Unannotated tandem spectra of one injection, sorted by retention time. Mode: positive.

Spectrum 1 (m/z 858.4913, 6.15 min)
peaks = [(119.086, 9), (184.073, 41), (185.075, 7), (281.139, 2), (413.221, 11), (415.215, 5), (427.251, 50), (539.294, 3), (573.310, 61), (578.386, 5), (632.430, 2), (633.430, 3), (672.447, 4), (673.467, 4), (707.378, 72), (712.487, 5), (713.500, 24), (800.578, 3), (812.563, 4), (828.555, 4), (841.453, 34), (858.485, 100)]

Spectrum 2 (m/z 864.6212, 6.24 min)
peaks = [(184.074, 11), (806.565, 100), (864.620, 12)]

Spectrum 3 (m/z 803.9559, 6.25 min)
peaks = [(184.074, 59), (185.076, 5), (621.485, 5), (745.476, 5), (782.567, 100), (783.570, 100), (784.573, 16)]

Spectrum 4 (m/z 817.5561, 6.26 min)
peaks = [(184.073, 15), (758.566, 8), (759.570, 100)]

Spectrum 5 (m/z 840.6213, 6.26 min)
peaks = [(184.074, 13), (782.567, 100), (840.619, 12)]

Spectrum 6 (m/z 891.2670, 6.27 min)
peaks = [(184.075, 33), (758.562, 6), (780.058, 5), (782.542, 4), (782.572, 31), (782.611, 5), (804.535, 7), (832.575, 53), (832.625, 3), (833.544, 3), (833.597, 100), (891.279, 32)]

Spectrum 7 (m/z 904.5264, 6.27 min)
peaks = [(184.074, 2), (341.305, 4), (367.191, 2), (601.524, 1), (627.498, 4), (627.539, 30), (648.261, 2), (648.291, 3), (783.573, 15), (844.513, 4), (887.564, 2), (904.532, 100)]

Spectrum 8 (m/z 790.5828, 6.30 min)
peaks = [(184.073, 24), (758.562, 7), (782.568, 100)]

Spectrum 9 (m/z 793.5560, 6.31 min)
peaks = [(184.073, 100), (185.076, 12), (621.480, 11), (745.476, 12), (758.569, 12), (759.571, 4), (760.571, 3), (780.537, 8), (782.569, 71), (783.569, 19), (784.578, 16), (785.576, 11), (786.582, 7)]

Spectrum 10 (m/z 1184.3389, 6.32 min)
peaks = [(184.068, 9), (184.087, 4), (621.517, 4), (721.477, 9), (745.467, 10), (758.576, 38), (758.592, 9), (759.565, 10), (760.562, 7), (780.535, 19), (781.554, 8), (782.565, 100), (783.557, 8), (792.562, 6), (793.568, 7), (793.606, 13), (794.590, 6), (804.524, 11), (804.560, 96), (805.510, 4), (805.546, 27), (806.554, 6), (828.545, 7), (828.572, 10), (1184.332, 44)]

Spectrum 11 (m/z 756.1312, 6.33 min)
peaks = [(184.073, 100)]

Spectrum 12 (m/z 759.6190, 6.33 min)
peaks = [(86.098, 5), (125.001, 11), (184.073, 100), (184.850, 5), (184.963, 7), (185.076, 39), (496.339, 4), (497.342, 5), (576.504, 3), (757.136, 22)]

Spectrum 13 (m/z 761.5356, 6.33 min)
peaks = [(125.000, 3), (184.074, 100), (185.076, 46), (186.078, 34), (187.081, 4), (759.132, 4)]

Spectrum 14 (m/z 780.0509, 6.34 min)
peaks = [(184.074, 59), (185.076, 6), (597.484, 12), (721.479, 14), (758.569, 69), (759.571, 100), (760.575, 44)]

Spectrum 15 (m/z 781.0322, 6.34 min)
peaks = [(124.999, 3), (146.982, 15), (184.073, 99), (185.076, 17), (186.079, 6), (524.307, 3), (575.502, 32), (576.504, 6), (597.485, 88), (598.492, 29), (621.490, 4), (721.476, 84), (722.482, 41), (745.480, 4), (758.571, 59), (759.570, 96), (760.573, 100), (761.574, 57), (762.584, 18), (778.066, 4), (781.031, 7)]

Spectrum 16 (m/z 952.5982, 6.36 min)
peaks = [(184.073, 10), (758.568, 100), (952.596, 21)]

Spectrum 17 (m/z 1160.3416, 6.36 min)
peaks = [(184.075, 7), (721.477, 10), (745.476, 5), (745.496, 4), (758.567, 60), (759.571, 5), (780.549, 100), (781.551, 14), (782.564, 39), (783.573, 3), (804.551, 47), (1160.340, 32)]

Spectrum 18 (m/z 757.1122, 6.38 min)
peaks = [(184.072, 100), (185.073, 9), (478.333, 3), (502.323, 3), (732.551, 10)]

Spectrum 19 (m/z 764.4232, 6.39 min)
peaks = [(184.074, 5), (579.532, 72), (623.501, 100)]

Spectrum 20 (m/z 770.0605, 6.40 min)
peaks = [(184.073, 33), (579.531, 17), (580.535, 100), (581.537, 34), (597.482, 10), (598.487, 6), (721.472, 14), (722.477, 9), (752.554, 5), (758.564, 83), (759.568, 64), (760.567, 6), (770.058, 10)]

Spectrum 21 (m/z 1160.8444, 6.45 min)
peaks = [(184.073, 16), (597.484, 4), (721.474, 8), (722.474, 4), (745.474, 5), (746.565, 3), (758.567, 94), (759.569, 39), (780.549, 100), (781.552, 48), (782.565, 61), (783.569, 17), (784.578, 9), (804.549, 46), (805.556, 24), (806.565, 9), (1160.839, 63)]

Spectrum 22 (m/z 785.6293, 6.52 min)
peaks = [(86.098, 4), (125.000, 9), (184.074, 100), (185.076, 43), (783.066, 19)]

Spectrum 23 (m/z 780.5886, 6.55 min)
peaks = [(184.073, 53), (185.077, 3), (575.503, 5), (597.485, 19), (721.477, 28), (758.569, 100), (759.572, 89), (760.575, 3)]

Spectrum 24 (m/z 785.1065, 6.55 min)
peaks = [(86.098, 3), (125.000, 8), (184.073, 100), (185.076, 13), (782.062, 4), (783.062, 4)]

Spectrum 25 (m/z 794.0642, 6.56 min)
peaks = [(184.073, 30), (185.076, 4), (784.584, 67), (785.588, 100), (786.589, 47)]

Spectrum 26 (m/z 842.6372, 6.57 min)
peaks = [(184.073, 13), (784.581, 100), (842.634, 13)]

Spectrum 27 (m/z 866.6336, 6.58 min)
peaks = [(184.074, 11), (808.584, 100), (866.637, 15)]

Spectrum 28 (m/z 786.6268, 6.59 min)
peaks = [(125.000, 5), (184.073, 100), (185.076, 49), (186.078, 22), (784.061, 10)]

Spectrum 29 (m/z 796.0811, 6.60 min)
peaks = [(184.073, 100), (623.499, 7), (624.506, 4), (747.493, 8), (748.494, 7), (766.573, 17), (784.583, 46), (785.588, 38)]

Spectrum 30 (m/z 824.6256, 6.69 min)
peaks = [(184.074, 15), (766.573, 100), (824.616, 23)]

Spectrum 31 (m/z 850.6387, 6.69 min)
peaks = [(184.073, 12), (792.588, 100), (850.641, 16)]

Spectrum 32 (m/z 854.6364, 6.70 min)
peaks = [(184.073, 12), (796.584, 100), (854.635, 18)]

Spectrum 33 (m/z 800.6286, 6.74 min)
peaks = [(184.073, 19), (742.573, 100)]

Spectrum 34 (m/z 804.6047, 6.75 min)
peaks = [(184.073, 62), (619.562, 5), (621.480, 20), (745.480, 17), (745.595, 11), (746.593, 100)]

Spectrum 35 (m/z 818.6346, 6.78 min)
peaks = [(184.074, 17), (760.583, 100)]

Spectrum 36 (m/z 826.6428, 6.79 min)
peaks = [(184.073, 13), (768.589, 100), (826.639, 15)]

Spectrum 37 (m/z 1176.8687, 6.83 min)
peaks = [(184.073, 13), (757.622, 3), (758.568, 11), (759.571, 6), (760.581, 100), (761.582, 33), (762.589, 11), (763.586, 4), (782.561, 20), (783.564, 10), (794.598, 10), (795.607, 11), (796.603, 10), (797.578, 3), (797.611, 4), (798.599, 12), (799.605, 6), (810.597, 9), (811.598, 3), (832.579, 10), (833.579, 4), (834.599, 39), (835.600, 9), (1176.856, 64)]

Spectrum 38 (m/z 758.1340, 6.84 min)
peaks = [(184.073, 100), (185.076, 3)]

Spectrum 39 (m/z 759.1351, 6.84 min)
peaks = [(184.074, 100), (185.077, 10)]

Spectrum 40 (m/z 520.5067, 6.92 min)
peaks = [(236.240, 7), (252.271, 8), (264.270, 64), (282.280, 11), (490.496, 3), (502.482, 3), (502.500, 13), (520.504, 100)]

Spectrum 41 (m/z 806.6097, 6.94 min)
peaks = [(184.074, 40), (786.599, 100)]

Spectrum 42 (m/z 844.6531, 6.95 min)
peaks = [(184.074, 12), (786.599, 100), (844.650, 14)]

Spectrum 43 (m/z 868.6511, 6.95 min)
peaks = [(184.073, 11), (810.600, 100), (868.652, 14)]

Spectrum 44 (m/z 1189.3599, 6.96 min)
peaks = [(184.073, 25), (749.509, 9), (758.554, 6), (760.576, 16), (770.574, 4), (770.613, 28), (771.598, 10), (771.635, 12), (772.578, 8), (782.572, 41), (783.568, 6), (784.627, 6), (786.601, 100), (787.564, 8), (787.613, 31), (788.615, 8), (806.607, 10), (808.555, 15), (808.600, 31), (809.580, 4), (809.612, 10), (810.593, 50), (810.621, 19), (811.607, 6), (831.623, 6), (832.570, 25), (832.608, 19)]

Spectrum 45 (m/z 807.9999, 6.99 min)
peaks = [(184.074, 44), (185.077, 4), (749.510, 3), (786.600, 88), (787.603, 100), (788.604, 29)]

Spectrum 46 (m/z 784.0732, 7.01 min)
peaks = [(184.073, 100), (185.077, 5), (784.065, 4)]

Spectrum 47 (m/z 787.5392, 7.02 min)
peaks = [(86.098, 4), (125.000, 9), (184.073, 100), (184.963, 6), (185.076, 36), (524.372, 3), (525.372, 4), (785.074, 20)]

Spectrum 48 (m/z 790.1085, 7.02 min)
peaks = [(125.001, 4), (184.074, 100), (185.077, 40), (186.078, 28), (187.082, 4), (787.602, 16)]

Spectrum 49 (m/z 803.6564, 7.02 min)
peaks = [(184.073, 33), (388.303, 1), (465.343, 1), (745.585, 2), (745.610, 3), (785.669, 1), (786.598, 23), (787.595, 3), (801.069, 2), (803.660, 100)]

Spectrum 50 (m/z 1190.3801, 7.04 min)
peaks = [(184.074, 8), (625.517, 4), (749.508, 5), (774.601, 4), (786.598, 84), (787.605, 16), (788.599, 3), (808.582, 100), (809.583, 10), (810.601, 9), (1117.685, 3), (1190.379, 38)]

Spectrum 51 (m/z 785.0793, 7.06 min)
peaks = [(184.073, 100), (185.077, 9), (760.576, 5), (761.593, 4), (782.558, 4), (783.568, 5)]

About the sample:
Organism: Homo sapiens
Material: fasted plasma
Clinical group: bipolar disorder (type I)
Method: positive mode QTOF
Project: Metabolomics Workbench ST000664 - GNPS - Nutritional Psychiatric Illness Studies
